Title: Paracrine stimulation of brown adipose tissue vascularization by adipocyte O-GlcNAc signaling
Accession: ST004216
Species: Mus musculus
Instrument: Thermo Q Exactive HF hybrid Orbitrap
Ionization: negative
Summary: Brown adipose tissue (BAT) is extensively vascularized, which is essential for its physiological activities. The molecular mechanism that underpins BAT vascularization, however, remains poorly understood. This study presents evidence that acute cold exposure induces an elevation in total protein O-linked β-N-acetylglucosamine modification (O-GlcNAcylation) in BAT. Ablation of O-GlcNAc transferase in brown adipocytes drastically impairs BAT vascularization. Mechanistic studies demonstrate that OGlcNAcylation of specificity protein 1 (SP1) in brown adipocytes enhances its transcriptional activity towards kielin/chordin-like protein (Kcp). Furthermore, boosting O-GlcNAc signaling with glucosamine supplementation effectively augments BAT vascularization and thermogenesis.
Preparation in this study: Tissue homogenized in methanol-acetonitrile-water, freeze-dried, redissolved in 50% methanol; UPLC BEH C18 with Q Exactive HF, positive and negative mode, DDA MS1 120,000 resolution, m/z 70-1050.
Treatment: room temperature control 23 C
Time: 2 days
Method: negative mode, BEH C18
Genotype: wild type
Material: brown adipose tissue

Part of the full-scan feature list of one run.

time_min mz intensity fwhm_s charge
10.18 393.2589 4.2e4 3 -
10.18 351.2902 3.2e4 4 -
10.18 492.3091 2.9e4 4 -
10.18 279.2418 2.8e4 5 -
10.18 452.9226 1.9e4 4 -
10.18 834.5277 1.7e4 13 -
10.18 200.9892 1.6e4 10 -
10.19 248.9603 2.6e5 6 1
10.19 301.2383 1.9e5 3 1
10.19 180.9731 1.7e5 10 -
10.19 714.5098 1.4e5 8 1
10.19 316.9478 1.3e5 6 1
10.19 391.2077 9.9e4 4 1
10.19 174.9561 9.2e4 11 -
10.19 666.5369 8.7e4 3 -
10.19 459.1948 5.9e4 4 -
10.19 256.2282 5.3e4 4 -
10.19 355.1580 5.1e4 4 -
10.19 341.1957 4.4e4 6 -
10.19 384.9352 4.2e4 6 -
10.19 511.4725 4.1e4 3 -
10.19 349.2418 3.9e4 3 -
10.19 735.5222 3.6e4 3 -
10.19 146.0824 3.4e4 13 -
10.19 125.0010 3.4e4 6 -
10.19 533.4542 3.3e4 3 -
10.19 393.1716 3.3e4 77 -
10.19 442.1664 2.7e4 3 -
10.19 824.5471 2.6e4 6 1
10.19 299.1488 2.5e4 6 -
10.19 191.1119 1.7e4 6 -
10.19 314.1676 1.5e4 5 -
10.19 393.2852 1.4e4 10 -
10.19 772.3279 1.3e4 5 -
10.19 737.4971 1.3e4 4 -
10.20 450.2987 5.5e4 3 -
10.20 642.3633 4.9e4 3 -
10.20 552.3657 4.4e4 3 -
10.20 416.2029 4.3e4 3 -
10.20 527.1815 3.2e4 3 -
10.20 613.3369 2.2e4 3 -
10.20 118.0510 2.2e4 23 -
10.20 361.2362 2.0e4 3 -
10.20 242.9433 1.6e4 4 -
10.20 154.0511 1.5e4 14 -
10.20 232.9867 1.5e4 5 -
10.21 852.5802 5.6e4 13 -
10.21 340.2103 2.8e4 4 -
10.21 104.9539 2.6e4 14 -
10.23 541.4576 3.1e5 3 1
10.23 531.4288 1.0e5 3 1
10.23 558.4489 3.9e4 3 -
10.23 279.2248 2.4e4 5 -
10.24 423.2515 1.4e5 3 1
10.24 157.0119 3.4e4 3 -
10.24 88.8176 3.3e4 3 -
10.24 391.2408 2.5e4 3 -
10.24 616.2857 1.8e4 3 -
10.24 238.9316 1.6e4 10 -
10.24 558.3337 1.3e4 4 -
10.25 102.9568 7.9e4 5 -
10.25 129.9759 7.5e4 6 -
10.25 146.9660 2.1e4 3 -
10.25 442.3532 1.7e4 3 -
10.26 366.2260 7.0e4 3 -
10.26 233.0066 1.7e4 10 -
10.26 549.2994 1.6e4 4 -
10.27 391.2618 3.0e5 2 1
10.27 485.2100 1.0e5 4 -
10.27 553.1968 3.9e4 4 -
10.27 112.0517 3.1e4 172 -
10.27 143.0351 2.6e4 59 -
10.27 644.3735 1.8e4 3 -
10.28 417.2232 2.7e5 5 1
10.28 401.2906 2.5e5 2 1
10.28 128.0354 1.6e5 5 -
10.28 613.5241 1.0e5 5 1
10.28 637.5418 9.2e4 2 -
10.28 506.3246 5.2e4 5 -
10.28 322.1142 4.1e4 3 -
10.28 421.1866 3.9e4 4 -
10.28 221.1546 3.4e4 27 -
10.28 95.9522 3.2e4 4 -
10.28 566.3464 3.0e4 2 -
10.28 168.9488 2.8e4 5 -
10.28 260.0151 2.5e4 5 -
10.28 187.9419 2.2e4 5 -
10.28 131.0714 2.2e4 169 -
10.28 211.0724 2.0e4 5 -
10.28 94.3198 1.6e4 14 -
10.28 181.9918 1.4e4 6 -
10.28 127.0764 1.4e4 21 -
10.28 155.0351 1.4e4 7 -
10.29 740.5253 3.1e5 6 1
10.29 281.5672 2.5e5 3 1
10.29 746.5145 1.9e5 6 1
10.29 857.5222 1.4e5 5 1
10.29 450.2987 1.1e5 3 -
10.29 317.2247 1.1e5 4 -
10.29 70.5648 1.0e5 3 -
10.29 381.1738 8.6e4 4 -
10.29 596.3568 8.4e4 2 -
10.29 282.2400 7.8e4 4 3
10.29 279.9491 7.8e4 4 -
10.29 282.5566 7.7e4 4 -
10.29 653.5848 7.0e4 5 1
10.29 353.2154 6.8e4 4 -
10.29 180.0337 6.6e4 5 -
10.29 491.3134 6.5e4 2 -
10.29 96.9696 6.5e4 2 -
10.29 125.0008 6.3e4 4 -
10.29 152.9864 5.6e4 4 -
10.29 269.1313 5.4e4 5 -
10.29 351.2902 5.4e4 3 -
10.29 395.2008 5.1e4 4 -
10.29 309.1740 4.9e4 4 -
10.29 468.1817 4.3e4 5 -
10.29 231.9315 4.3e4 4 -
10.29 183.0101 4.2e4 2 -
10.29 810.5673 4.1e4 8 -
10.29 409.1798 4.0e4 4 -
10.29 81.2975 4.0e4 3 -
10.29 343.9949 3.9e4 4 -
10.29 411.2064 3.8e4 4 -
10.29 77.7935 3.7e4 2 -
10.29 736.4940 3.7e4 10 -
10.29 592.3635 3.6e4 4 -
10.29 281.5889 3.5e4 4 -
10.29 279.9537 3.3e4 3 -
10.29 101.9337 3.3e4 5 -
10.29 323.1683 3.3e4 2 -
10.29 653.4746 2.9e4 4 -
10.29 353.1998 2.7e4 4 -
10.29 375.2571 2.7e4 11 -
10.29 283.1364 2.6e4 3 -
10.29 853.5830 2.5e4 12 -
10.29 270.2079 2.4e4 4 -
10.29 94.9903 2.2e4 4 -
10.29 159.0664 2.1e4 105 -
10.29 387.1142 2.0e4 5 -
10.29 150.0020 1.8e4 170 -
10.29 249.9759 1.8e4 21 -
10.29 183.0299 1.8e4 17 -
10.29 115.0037 1.8e4 5 -
10.29 228.1603 1.7e4 16 -
10.29 135.0313 1.6e4 18 -
10.29 833.6061 1.4e4 17 -
10.29 108.9963 1.3e4 11 -
10.30 764.5268 2.9e5 5 1
10.30 455.2496 2.4e5 2 1
10.30 282.2425 2.0e5 3 -
10.30 421.2263 1.6e5 4 1
10.30 772.5317 1.5e5 6 1
10.30 585.4863 1.5e5 4 -
10.30 586.4898 9.5e4 4 -
10.30 281.9303 9.4e4 4 -
10.30 282.5507 5.2e4 3 -
10.30 620.3733 4.8e4 2 -
10.30 179.0562 4.6e4 23 -
10.30 319.2222 4.5e4 3 -
10.30 405.2680 4.2e4 4 -
10.30 94.9808 3.9e4 5 -
10.30 790.5030 3.6e4 11 -
10.30 173.0819 3.4e4 73 -
10.30 302.9847 3.2e4 3 -
10.30 70.8150 3.1e4 3 -
10.30 646.4280 2.8e4 3 -
10.30 610.3736 2.6e4 4 -
10.30 832.5136 2.6e4 22 -
10.30 450.3152 2.5e4 7 -
10.30 812.5466 2.5e4 2 -
10.30 178.0510 2.4e4 108 -
10.30 264.1684 2.2e4 5 -
10.30 376.9273 2.0e4 6 -
10.30 87.3105 1.9e4 4 -
10.30 155.0021 1.9e4 6 -
10.30 125.0244 1.8e4 7 -
10.30 141.0195 1.8e4 19 -
10.30 208.1455 1.7e4 21 -
10.30 564.3312 1.7e4 4 -
10.31 704.3389 1.3e5 4 1
10.31 82.8175 1.0e5 3 -
10.31 242.1760 1.0e5 7 1
10.31 508.3397 9.2e4 5 1
10.31 126.9051 8.3e4 418 -
10.31 215.0925 6.7e4 298 -
10.31 627.5406 5.5e4 5 -
10.31 142.0925 5.1e4 3 -
10.31 137.0357 4.6e4 9 -
10.31 635.5040 4.4e4 3 -
10.31 144.9648 3.3e4 147 -
10.31 215.0098 2.6e4 33 -
10.31 213.1496 2.1e4 6 -
10.31 126.0310 1.7e4 5 -
10.31 173.0455 1.4e4 6 -
10.32 399.2515 2.4e5 3 1
10.32 558.3337 4.8e4 2 -
10.32 201.1132 3.6e4 23 -
10.32 209.0666 3.4e4 22 -
10.32 467.2386 2.6e4 2 -
